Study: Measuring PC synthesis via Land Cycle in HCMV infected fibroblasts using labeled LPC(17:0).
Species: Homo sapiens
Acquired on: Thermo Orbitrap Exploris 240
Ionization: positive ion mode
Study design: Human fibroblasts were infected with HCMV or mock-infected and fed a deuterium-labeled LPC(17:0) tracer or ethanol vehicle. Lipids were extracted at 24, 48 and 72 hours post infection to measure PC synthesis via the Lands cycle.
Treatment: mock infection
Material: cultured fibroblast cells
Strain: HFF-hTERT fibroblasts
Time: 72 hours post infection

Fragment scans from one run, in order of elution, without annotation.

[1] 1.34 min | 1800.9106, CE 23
351.9132, 75; 360.4928, 84; 361.3234, 86;
408.1779, 90; 418.9806, 78; 441.8568, 78;
500.5471, 88; 709.9378, 76; 720.2530, 100;
744.2094, 80; 1255.9850, 93; 1606.8058, 90

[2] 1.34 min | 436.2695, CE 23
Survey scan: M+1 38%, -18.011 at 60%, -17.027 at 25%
79.9747, 100; 85.9018, 97; 159.8768, 96;
258.9766, 86; 299.2982, 98

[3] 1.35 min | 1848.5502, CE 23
152.9733, 81; 187.3542, 83; 189.5038, 91;
192.6630, 92; 257.1151, 81; 272.5402, 85;
307.5651, 85; 426.0005, 95; 496.4137, 99;
512.9927, 82; 785.7845, 92; 790.7526, 100

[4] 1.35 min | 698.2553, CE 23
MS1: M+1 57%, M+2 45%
228.9359, 100; 370.3387, 83; 380.8247, 84;
678.2214, 84

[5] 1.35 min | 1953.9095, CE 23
163.5545, 83; 164.5722, 73; 188.6072, 88;
284.9726, 85; 360.8704, 86; 443.8069, 87;
494.6989, 80; 502.4857, 100; 581.4633, 80;
625.3044, 99; 1236.2880, 87

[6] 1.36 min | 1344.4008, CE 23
170.0741, 80; 203.0275, 89; 203.0975, 88;
243.2018, 91; 376.7959, 86; 537.2664, 77;
591.5822, 89; 617.6277, 89; 877.1937, 100;
967.8918, 99

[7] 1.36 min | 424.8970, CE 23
68.8783, 48; 81.9551, 51; 91.9601, 43;
119.0534, 49; 121.1537, 47; 170.1784, 52;
202.0656, 100

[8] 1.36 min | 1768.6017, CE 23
176.3705, 58; 202.0657, 100; 229.3089, 60;
914.4038, 73; 1429.0726, 60; 1458.1135, 71

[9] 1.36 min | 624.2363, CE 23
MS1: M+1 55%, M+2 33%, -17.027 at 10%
65.9528, 100; 76.0774, 83; 238.1584, 81;
239.0953, 85; 241.1252, 72; 255.7740, 76;
284.7485, 87; 613.5572, 89

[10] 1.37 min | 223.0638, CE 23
53.9909, 12; 61.9008, 13; 113.0850, 13;
170.8463, 12; 172.1245, 13; 223.0639, 100

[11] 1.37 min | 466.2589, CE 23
148.8157, 100; 196.1620, 80; 218.1952, 97;
260.0735, 94

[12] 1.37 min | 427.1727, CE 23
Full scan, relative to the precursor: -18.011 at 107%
79.0739, 17; 107.0810, 19; 367.8972, 19;
413.2897, 18; 427.1730, 100
